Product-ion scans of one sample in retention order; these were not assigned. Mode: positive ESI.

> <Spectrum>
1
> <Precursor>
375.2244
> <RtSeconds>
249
# m/z | rel_int
176.0830 | 13
201.0909 | 14
229.0901 | 18
233.1472 | 13
288.1678 | 16
299.1963 | 19
300.1884 | 17
315.1949 | 20
330.2098 | 13
341.1692 | 47
357.2011 | 20
358.2083 | 37
373.1967 | 100
373.2428 | 14

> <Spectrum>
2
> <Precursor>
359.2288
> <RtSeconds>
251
# m/z | rel_int
185.1324 | 11
202.1394 | 9
261.1807 | 14
270.1569 | 38
311.2006 | 12
315.2339 | 10
325.1755 | 47
325.2023 | 11
326.1770 | 12
327.1923 | 33
328.1951 | 10
339.1931 | 18
341.2034 | 22
357.2021 | 100

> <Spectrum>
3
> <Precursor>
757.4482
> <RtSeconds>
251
# m/z | rel_int
223.0244 | 6
343.2206 | 6
375.1852 | 6
376.1766 | 6
390.9889 | 7
391.1739 | 12
405.2560 | 6
421.1938 | 6
437.1908 | 100
438.1960 | 30
439.1375 | 6
601.3049 | 6
745.3524 | 6
754.0118 | 7

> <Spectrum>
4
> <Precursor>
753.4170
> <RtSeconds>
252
# m/z | rel_int
224.1643 | 9
291.1521 | 9
311.1936 | 8
358.1275 | 11
359.2152 | 10
361.2417 | 10
391.2133 | 9
400.9536 | 9
415.2014 | 10
437.1912 | 100
438.1956 | 46
485.2507 | 10
545.8407 | 8
680.7252 | 8

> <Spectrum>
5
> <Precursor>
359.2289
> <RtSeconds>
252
# m/z | rel_int
220.9310 | 11
241.1564 | 12
259.1253 | 13
261.1829 | 18
270.1583 | 27
287.1619 | 9
325.1764 | 26
325.2104 | 11
327.1891 | 31
328.1901 | 15
339.1952 | 22
340.1979 | 12
341.2134 | 8
357.2024 | 100

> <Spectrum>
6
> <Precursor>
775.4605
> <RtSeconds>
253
# m/z | rel_int
214.0887 | 4
283.9969 | 5
437.1911 | 100
437.2758 | 5
437.8320 | 5
438.1972 | 24
439.1976 | 15
440.2169 | 5
478.2396 | 5
543.7784 | 5
644.7945 | 4
649.7113 | 4
728.7911 | 5
729.5167 | 6

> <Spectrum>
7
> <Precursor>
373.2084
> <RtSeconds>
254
# m/z | rel_int
205.0789 | 83
213.1548 | 45
233.9204 | 45
257.1455 | 45
261.1429 | 50
269.1525 | 53
275.0523 | 54
275.1250 | 45
286.1591 | 49
341.1722 | 100
342.2359 | 51
357.1678 | 45
362.1692 | 48
371.2442 | 47

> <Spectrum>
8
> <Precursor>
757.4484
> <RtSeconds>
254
# m/z | rel_int
141.0753 | 9
211.1371 | 10
215.1062 | 10
231.0919 | 9
306.1478 | 9
339.2379 | 10
425.1930 | 9
437.1906 | 100
437.8497 | 12
438.1954 | 38
439.1861 | 13
568.8404 | 10
580.8227 | 9
624.5971 | 10

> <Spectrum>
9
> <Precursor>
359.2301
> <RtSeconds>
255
# m/z | rel_int
133.0997 | 14
173.1268 | 13
255.2094 | 12
261.1801 | 45
262.1868 | 24
299.1959 | 15
325.1763 | 46
327.1907 | 100
328.1954 | 21
329.2089 | 17
339.1902 | 25
341.2044 | 23
342.2159 | 11
357.2033 | 64

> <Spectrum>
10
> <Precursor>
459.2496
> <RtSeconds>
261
# m/z | rel_int
105.0644 | 18
121.0977 | 17
191.1053 | 18
234.1214 | 23
273.1017 | 17
280.1923 | 20
331.3694 | 17
337.1844 | 17
339.1947 | 41
365.3808 | 19
383.2108 | 56
399.2116 | 100
400.2191 | 47
401.2248 | 23

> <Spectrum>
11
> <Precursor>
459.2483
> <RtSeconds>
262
# m/z | rel_int
230.9317 | 28
234.1190 | 46
273.1446 | 29
288.1613 | 39
292.1824 | 28
307.1971 | 34
325.1725 | 47
329.1762 | 30
339.1951 | 66
340.2764 | 29
383.2172 | 80
388.9298 | 29
399.2131 | 100
414.2325 | 42

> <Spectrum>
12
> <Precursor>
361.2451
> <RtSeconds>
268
# m/z | rel_int
243.1703 | 37
248.1720 | 38
285.1806 | 66
286.2019 | 24
303.1849 | 23
316.2334 | 25
327.1950 | 29
329.2085 | 44
341.2090 | 25
341.2688 | 23
343.2251 | 93
344.2277 | 100
345.2321 | 35
359.2159 | 63

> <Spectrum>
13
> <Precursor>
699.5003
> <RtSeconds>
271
# m/z | rel_int
189.1252 | 8
286.1862 | 8
286.2152 | 7
329.2100 | 7
343.2184 | 25
359.2143 | 10
360.2268 | 10
361.2336 | 100
362.2357 | 21
378.2332 | 8
381.6944 | 7
506.1352 | 8
595.8519 | 7
697.4617 | 12

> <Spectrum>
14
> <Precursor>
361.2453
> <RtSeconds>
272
# m/z | rel_int
247.1646 | 23
259.1654 | 14
261.1791 | 10
285.1818 | 33
287.1956 | 12
301.2115 | 15
316.2331 | 25
317.2655 | 10
329.2077 | 37
330.2140 | 11
343.2225 | 100
344.2281 | 39
345.2331 | 16
359.2166 | 21

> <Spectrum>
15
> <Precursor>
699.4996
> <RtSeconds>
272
# m/z | rel_int
247.1650 | 10
261.0670 | 6
301.2079 | 11
329.2052 | 8
343.2231 | 11
344.2257 | 9
359.2180 | 21
360.2267 | 8
361.2343 | 100
362.2367 | 28
363.2371 | 6
557.0860 | 6
697.3807 | 6
697.4665 | 8

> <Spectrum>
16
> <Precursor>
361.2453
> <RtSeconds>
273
# m/z | rel_int
246.1573 | 10
247.1656 | 21
257.1830 | 11
285.1803 | 28
301.1990 | 11
316.2381 | 26
317.2087 | 11
325.2054 | 12
329.2069 | 27
331.2114 | 10
343.2232 | 100
344.2275 | 40
348.2269 | 12
359.2159 | 29

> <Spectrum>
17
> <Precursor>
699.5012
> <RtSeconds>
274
# m/z | rel_int
156.9822 | 9
247.1638 | 16
265.0537 | 11
301.2085 | 14
301.2362 | 9
343.2192 | 24
359.2111 | 16
361.2335 | 100
362.2364 | 25
363.2487 | 22
420.8324 | 9
460.8160 | 9
667.0126 | 9
697.4619 | 11

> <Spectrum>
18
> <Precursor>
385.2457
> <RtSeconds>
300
# m/z | rel_int
139.1296 | 30
151.0863 | 34
155.0855 | 32
158.0043 | 39
190.0010 | 38
191.1826 | 30
217.0492 | 32
283.0943 | 100
302.1218 | 30
308.9720 | 37
325.2149 | 47
327.2263 | 42
359.2477 | 31
365.6628 | 30

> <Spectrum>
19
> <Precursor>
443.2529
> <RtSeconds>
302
# m/z | rel_int
135.9666 | 78
140.0678 | 86
205.0848 | 65
239.0627 | 69
260.1164 | 72
268.1610 | 87
284.8631 | 72
289.0067 | 64
328.1457 | 71
380.8937 | 65
397.1967 | 69
398.9758 | 100
414.7731 | 64
441.2176 | 72

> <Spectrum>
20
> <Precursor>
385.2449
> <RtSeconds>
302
# m/z | rel_int
140.1432 | 47
174.0250 | 38
183.1241 | 53
234.0576 | 42
242.0912 | 40
283.0961 | 45
288.1377 | 53
303.1257 | 57
311.2045 | 37
327.2208 | 100
339.2052 | 42
345.0366 | 44
353.1883 | 41
367.1829 | 43

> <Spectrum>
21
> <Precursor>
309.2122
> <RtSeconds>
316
# m/z | rel_int
121.0610 | 69
153.0423 | 10
194.1265 | 27
195.1316 | 13
205.0791 | 9
206.1293 | 10
223.1287 | 14
224.1288 | 22
235.1287 | 100
236.1354 | 33
251.2026 | 11
268.2253 | 17
291.1910 | 45
292.1969 | 13

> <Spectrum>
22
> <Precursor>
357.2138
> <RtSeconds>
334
# m/z | rel_int
214.0929 | 12
229.1177 | 8
233.1144 | 8
270.1565 | 20
283.1623 | 9
288.9267 | 10
311.1583 | 16
325.1740 | 100
326.1790 | 14
337.6854 | 8
339.1895 | 20
340.1881 | 11
355.1883 | 12
355.2834 | 14

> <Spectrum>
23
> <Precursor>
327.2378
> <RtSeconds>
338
# m/z | rel_int
64.9937 | 60
123.1122 | 55
151.1422 | 51
171.1093 | 51
173.1304 | 57
200.1773 | 50
229.8829 | 64
267.0970 | 79
267.1640 | 49
267.2649 | 51
282.1513 | 50
285.2187 | 100
325.1635 | 49
325.2112 | 48

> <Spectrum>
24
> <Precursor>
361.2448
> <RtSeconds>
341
# m/z | rel_int
140.1387 | 16
175.1034 | 16
261.1817 | 100
261.2446 | 19
273.1372 | 22
279.2086 | 16
299.2002 | 33
301.2162 | 26
303.1295 | 17
303.1642 | 17
343.2167 | 17
351.3880 | 17
359.2153 | 32
359.2432 | 27

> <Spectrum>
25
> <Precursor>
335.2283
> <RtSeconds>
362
# m/z | rel_int
135.0754 | 25
147.0762 | 9
173.9564 | 7
206.1249 | 100
207.1282 | 9
208.1286 | 10
217.1279 | 7
238.1161 | 12
239.1092 | 8
258.2715 | 9
313.9240 | 9
317.2008 | 8
322.8808 | 7
333.1875 | 12

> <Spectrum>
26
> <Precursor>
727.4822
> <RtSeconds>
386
# m/z | rel_int
137.0921 | 24
155.0779 | 24
329.1988 | 26
357.1956 | 38
369.1647 | 25
433.8194 | 30
564.3115 | 26
596.2303 | 24
617.3956 | 28
635.0770 | 26
646.7366 | 24
723.3898 | 25
724.4110 | 49
725.4136 | 100

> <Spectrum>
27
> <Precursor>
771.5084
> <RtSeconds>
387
# m/z | rel_int
291.1217 | 57
325.1813 | 67
329.1775 | 56
368.9047 | 60
376.1768 | 61
486.8438 | 59
534.7241 | 62
597.4849 | 64
625.4233 | 57
647.1872 | 60
647.7949 | 65
657.7722 | 69
769.0618 | 64
769.4507 | 100

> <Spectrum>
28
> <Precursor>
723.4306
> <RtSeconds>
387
# m/z | rel_int
195.0129 | 44
270.1626 | 41
286.1428 | 48
307.0470 | 45
313.1772 | 53
326.1763 | 43
331.1702 | 42
343.1945 | 54
371.1838 | 100
440.2020 | 41
525.4446 | 48
525.7366 | 43
566.3937 | 56
721.4105 | 44

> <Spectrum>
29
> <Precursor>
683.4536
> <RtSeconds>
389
# m/z | rel_int
208.0398 | 93
223.1466 | 72
254.9866 | 68
299.1194 | 74
349.1973 | 72
359.2236 | 93
545.1302 | 83
568.9218 | 87
583.2772 | 78
597.3103 | 100
608.8651 | 69
653.9905 | 86
679.4728 | 83
680.4088 | 74

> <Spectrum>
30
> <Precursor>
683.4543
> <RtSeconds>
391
# m/z | rel_int
133.0991 | 79
160.8182 | 79
169.0975 | 82
177.1155 | 81
204.1107 | 87
228.9454 | 76
275.1610 | 90
317.2050 | 100
419.2146 | 81
421.2057 | 76
470.7859 | 79
484.2950 | 78
489.3011 | 90
548.3076 | 96

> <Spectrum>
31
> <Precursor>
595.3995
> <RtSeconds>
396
# m/z | rel_int
121.0627 | 91
155.0731 | 95
171.0629 | 97
185.0921 | 91
243.1186 | 98
245.9123 | 100
262.1524 | 91
287.1488 | 90
319.2190 | 88
331.1653 | 98
499.1475 | 93
578.3511 | 93
581.1019 | 91
592.3252 | 100

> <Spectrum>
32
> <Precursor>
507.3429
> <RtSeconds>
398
# m/z | rel_int
144.0366 | 42
151.8899 | 36
155.0757 | 35
171.0630 | 45
181.9993 | 41
200.0963 | 35
207.1539 | 36
232.9052 | 49
306.1658 | 42
371.1527 | 35
381.1850 | 100
393.2916 | 35
491.0476 | 39
505.2225 | 41

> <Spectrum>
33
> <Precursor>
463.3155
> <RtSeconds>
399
# m/z | rel_int
119.0846 | 54
171.0584 | 52
179.0015 | 41
189.0638 | 43
212.0638 | 41
287.8303 | 44
331.1523 | 48
377.1974 | 100
380.8548 | 43
393.8874 | 44
410.2012 | 47
416.8389 | 49
420.1900 | 47
424.1814 | 50

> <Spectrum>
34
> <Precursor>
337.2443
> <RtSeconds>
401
# m/z | rel_int
156.0883 | 9
166.0940 | 30
177.1231 | 100
178.1240 | 13
195.0954 | 22
195.1339 | 12
206.1306 | 11
213.9169 | 10
236.1663 | 9
278.2471 | 13
281.1464 | 10
291.1863 | 14
319.2216 | 17
320.2278 | 9

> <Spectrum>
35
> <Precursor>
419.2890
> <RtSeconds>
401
# m/z | rel_int
108.0890 | 84
112.0606 | 82
140.1455 | 67
150.0287 | 65
152.9536 | 85
178.0759 | 61
279.0468 | 66
285.1116 | 59
297.0505 | 70
333.1637 | 100
338.2490 | 61
362.9500 | 71
416.3715 | 66
417.7779 | 86

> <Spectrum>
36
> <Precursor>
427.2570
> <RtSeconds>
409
# m/z | rel_int
145.0994 | 40
146.1029 | 42
147.1126 | 38
160.1151 | 40
181.1033 | 39
220.9340 | 40
229.0799 | 40
288.9168 | 60
299.9046 | 40
356.9988 | 45
359.2153 | 100
367.2155 | 65
371.1945 | 41
425.2327 | 47

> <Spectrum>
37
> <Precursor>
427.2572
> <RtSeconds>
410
# m/z | rel_int
135.0769 | 17
143.0803 | 30
147.1152 | 17
159.1420 | 19
201.1252 | 17
218.1620 | 18
255.2098 | 19
288.9246 | 23
345.2433 | 19
359.2039 | 29
365.2178 | 19
367.2209 | 100
368.2295 | 22
374.4229 | 17

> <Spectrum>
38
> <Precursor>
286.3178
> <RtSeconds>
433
# m/z | rel_int
116.1021 | 19
123.0818 | 21
128.8560 | 22
145.1019 | 21
161.1345 | 23
173.0290 | 23
204.8914 | 25
211.1956 | 18
220.9328 | 21
248.7172 | 24
260.9200 | 23
268.3037 | 30
284.2849 | 27
284.3298 | 100

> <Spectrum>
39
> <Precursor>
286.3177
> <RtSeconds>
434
# m/z | rel_int
120.0882 | 7
125.1304 | 5
134.9775 | 5
137.1273 | 5
187.1640 | 7
192.8734 | 6
195.0661 | 7
206.2524 | 5
213.8940 | 8
220.9347 | 5
221.1443 | 6
226.0072 | 6
276.2259 | 5
284.3301 | 100

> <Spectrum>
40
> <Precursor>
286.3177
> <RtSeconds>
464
# m/z | rel_int
128.9437 | 64
157.0969 | 49
159.1166 | 81
164.1112 | 89
172.0872 | 56
215.0244 | 54
220.9342 | 67
237.8729 | 68
240.9371 | 71
262.9098 | 73
266.1339 | 52
267.9716 | 49
284.2879 | 61
284.3277 | 100

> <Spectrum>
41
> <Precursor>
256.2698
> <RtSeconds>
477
# m/z | rel_int
95.0844 | 73
100.0720 | 95
102.0952 | 96
120.9864 | 68
148.9510 | 91
158.9590 | 73
159.1548 | 100
179.1111 | 70
188.0939 | 77
200.1162 | 96
216.9176 | 75
232.0163 | 75

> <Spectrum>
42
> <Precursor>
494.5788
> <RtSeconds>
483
# m/z | rel_int
105.0685 | 39
207.1736 | 43
214.1353 | 50
226.9575 | 36
280.9295 | 39
288.9241 | 100
290.9214 | 46
311.8753 | 41
318.8453 | 47
356.9183 | 63
400.8542 | 40
404.8491 | 38
461.7142 | 39
492.3798 | 56

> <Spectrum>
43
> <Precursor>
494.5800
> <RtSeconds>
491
# m/z | rel_int
226.9499 | 73
261.0385 | 81
270.3132 | 91
283.1759 | 83
288.9221 | 100
291.0370 | 83
292.9211 | 83
315.0540 | 98
355.1848 | 75
365.9215 | 72
460.7911 | 75
473.0915 | 77
476.8175 | 78
479.3242 | 86

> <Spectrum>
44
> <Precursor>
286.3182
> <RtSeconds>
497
# m/z | rel_int
107.0839 | 36
158.1069 | 46
162.9308 | 34
205.1935 | 36
220.9335 | 54
233.1029 | 51
269.2905 | 34
284.1587 | 42
284.3071 | 37
284.3298 | 100

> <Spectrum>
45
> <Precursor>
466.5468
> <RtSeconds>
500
# m/z | rel_int
113.0216 | 67
156.0414 | 100
207.0279 | 60
242.2805 | 72
300.0499 | 81
329.1818 | 69
334.9522 | 90
344.8597 | 67
369.1999 | 79
422.8459 | 84
438.7133 | 90
444.0742 | 79
447.2802 | 64
463.3075 | 78

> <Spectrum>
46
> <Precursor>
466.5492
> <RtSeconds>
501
# m/z | rel_int
136.0341 | 78
162.9409 | 69
209.9882 | 61
214.2523 | 65
353.2766 | 100
386.9037 | 63
398.9008 | 72
401.1739 | 60
411.6907 | 81
419.2732 | 61
436.1408 | 61
437.1806 | 65
452.3542 | 60
464.1476 | 69

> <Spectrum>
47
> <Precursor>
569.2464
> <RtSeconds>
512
# m/z | rel_int
90.9743 | 63
203.0943 | 65
220.9283 | 54
226.9496 | 100
261.1898 | 45
292.2336 | 62
300.1945 | 49
334.2238 | 49
362.9288 | 55
369.7773 | 47
435.1558 | 72
488.7919 | 46
494.5533 | 59
501.1194 | 41

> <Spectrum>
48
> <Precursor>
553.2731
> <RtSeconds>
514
# m/z | rel_int
226.9448 | 56
235.1249 | 71
236.1576 | 55
263.8634 | 80
292.8841 | 51
293.1396 | 55
332.9554 | 52
414.8669 | 60
419.1875 | 100
470.7703 | 67
518.3162 | 65
525.8837 | 60
550.3668 | 59
551.3752 | 54

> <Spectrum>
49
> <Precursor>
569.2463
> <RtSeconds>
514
# m/z | rel_int
158.9664 | 44
200.1442 | 48
226.9517 | 100
294.9212 | 44
299.2058 | 36
347.1291 | 46
362.9280 | 73
430.9052 | 35
456.1380 | 45
567.2905 | 47
567.3332 | 36

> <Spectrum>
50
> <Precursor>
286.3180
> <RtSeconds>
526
# m/z | rel_int
101.0617 | 58
121.0582 | 48
139.0119 | 42
161.1264 | 68
191.1629 | 47
195.1740 | 42
220.9330 | 35
243.9898 | 40
267.2162 | 41
284.2932 | 100
284.3298 | 48
284.7971 | 43

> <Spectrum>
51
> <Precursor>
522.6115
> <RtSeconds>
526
# m/z | rel_int
270.3128 | 81
271.3118 | 76
288.9248 | 95
305.0133 | 60
344.8771 | 59
368.2700 | 67
384.7601 | 100
385.1623 | 60
417.1756 | 63
440.8240 | 65
456.8340 | 75
519.3462 | 73
520.5918 | 57

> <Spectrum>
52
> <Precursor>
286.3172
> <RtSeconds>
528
# m/z | rel_int
129.0906 | 26
155.1768 | 32
174.0246 | 36
183.2117 | 45
204.1192 | 24
218.9353 | 40
227.8895 | 39
261.9069 | 25
264.0759 | 28
268.2959 | 31
284.2078 | 32
284.2883 | 49
284.3272 | 100

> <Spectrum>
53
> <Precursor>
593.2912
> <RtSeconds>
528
# m/z | rel_int
299.0533 | 36
307.1407 | 32
325.8883 | 35
327.1686 | 34
395.0092 | 34
431.1820 | 37
432.2242 | 33
461.2246 | 44
463.2458 | 49
491.1078 | 30
506.2459 | 41
519.2444 | 30
533.2470 | 78
534.2519 | 100

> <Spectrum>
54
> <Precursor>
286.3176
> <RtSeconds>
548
# m/z | rel_int
96.0787 | 6
102.0891 | 7
107.0859 | 6
187.1723 | 7
211.1898 | 5
215.0309 | 7
220.9335 | 8
252.0998 | 7
284.1217 | 5
284.2921 | 100

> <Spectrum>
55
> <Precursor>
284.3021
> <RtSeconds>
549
# m/z | rel_int
113.0979 | 78
158.1521 | 86
197.1512 | 100
217.1113 | 92
226.2171 | 80
241.1667 | 75
268.2986 | 71
272.0347 | 80

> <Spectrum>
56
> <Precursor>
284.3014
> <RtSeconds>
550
# m/z | rel_int
100.0721 | 72
105.1443 | 100
116.1053 | 78
195.1803 | 73
214.0340 | 75
219.2073 | 80
228.0618 | 63
241.1451 | 78
268.2562 | 82
268.3018 | 68
280.9070 | 70
282.1192 | 77
282.2697 | 77
282.2931 | 75

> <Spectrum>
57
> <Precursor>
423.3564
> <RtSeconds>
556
# m/z | rel_int
135.0491 | 52
153.1360 | 62
159.1157 | 57
178.0947 | 63
179.0416 | 62
201.1647 | 49
220.9401 | 56
226.9536 | 100
257.2227 | 51
288.9172 | 77
294.9414 | 53
309.8964 | 62
313.2058 | 55
326.2054 | 60

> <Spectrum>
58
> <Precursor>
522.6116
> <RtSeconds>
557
# m/z | rel_int
242.2864 | 97
263.0942 | 53
270.3164 | 82
271.3090 | 100
332.8859 | 56
338.1138 | 52
371.0681 | 52
394.3024 | 54
431.3318 | 65
431.7494 | 62
453.1752 | 49
481.2566 | 48
484.9708 | 56
502.5057 | 60

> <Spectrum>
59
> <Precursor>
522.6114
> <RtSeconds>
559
# m/z | rel_int
138.9956 | 97
226.9462 | 90
270.3100 | 95
276.0778 | 87
281.0594 | 89
371.1788 | 82
381.2118 | 89
494.3114 | 82
496.3091 | 82
505.5525 | 81
518.3102 | 98
519.3484 | 95
519.9655 | 81
520.5748 | 100

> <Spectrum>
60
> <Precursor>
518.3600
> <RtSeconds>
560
# m/z | rel_int
148.0379 | 40
226.0698 | 32
226.9464 | 47
239.1242 | 31
250.0745 | 34
270.3034 | 29
276.0848 | 100
362.9274 | 33
390.9146 | 29
404.9774 | 36
474.4257 | 30
501.3328 | 54
515.3574 | 37
516.3641 | 31

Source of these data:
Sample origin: Cyanobacteria
Acquired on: maXis
Preparation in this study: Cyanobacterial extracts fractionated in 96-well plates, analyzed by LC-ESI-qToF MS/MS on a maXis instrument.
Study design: A library of chromatographic fractions from cyanobacteria collections was profiled by LC-MS/MS for molecular networking and natural product discovery. Runs are plate-well fractions plus DMSO and solvent blanks; no treatment comparison is designed.
Sample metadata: method: LC-ESI-qToF MS/MS, maXis
Project: Cyanobacteria
Accession: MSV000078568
